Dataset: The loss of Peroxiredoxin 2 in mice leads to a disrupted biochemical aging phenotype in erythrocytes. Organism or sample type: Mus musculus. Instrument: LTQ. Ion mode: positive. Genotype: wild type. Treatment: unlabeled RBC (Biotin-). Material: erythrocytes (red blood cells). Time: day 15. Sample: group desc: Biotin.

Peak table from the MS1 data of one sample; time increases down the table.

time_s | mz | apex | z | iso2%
371 | 273.1 | 2.6e4 | - | -
371 | 923.4 | 2.0e4 | - | -
371 | 609.5 | 1.8e4 | - | -
371 | 608.4 | 1.7e4 | - | -
371 | 774.6 | 1.6e4 | - | -
371 | 518.7 | 1.6e4 | - | -
371 | 253.2 | 1.5e4 | - | -
371 | 509.3 | 1.4e4 | - | -
371 | 741.2 | 1.3e4 | - | -
371 | 328.3 | 5.8e4 | - | -
371 | 689.3 | 5.8e4 | 1 | -
371 | 722.1 | 3.9e4 | - | -
371 | 797.6 | 2.8e4 | - | -
371 | 836.9 | 2.1e4 | - | -
371 | 876.3 | 1.9e4 | - | -
371 | 711.2 | 1.8e4 | - | -
371 | 735.2 | 1.8e4 | - | -
371 | 773.6 | 1.7e4 | - | -
371 | 476.2 | 1.5e4 | - | -
371 | 643.8 | 9.0e3 | - | -
372 | 329.8 | 5.7e4 | - | -
372 | 528.3 | 3.2e4 | - | -
372 | 332.7 | 3.0e4 | - | -
372 | 103.2 | 2.9e4 | - | -
372 | 799.7 | 2.7e4 | - | -
372 | 235.1 | 2.2e4 | - | -
372 | 233.0 | 2.2e4 | - | -
372 | 496.5 | 1.9e4 | - | -
372 | 746.0 | 1.8e4 | - | -
372 | 703.8 | 1.5e4 | - | -
372 | 921.4 | 1.5e4 | - | -
372 | 680.2 | 1.5e4 | - | -
372 | 364.5 | 1.4e4 | - | -
372 | 712.3 | 1.4e4 | - | -
372 | 350.3 | 1.0e4 | - | -
372 | 338.3 | 6.0e4 | 1 | -
372 | 552.0 | 2.5e4 | - | -
372 | 839.3 | 2.0e4 | - | -
372 | 729.6 | 1.9e4 | - | -
372 | 319.2 | 1.8e4 | - | -
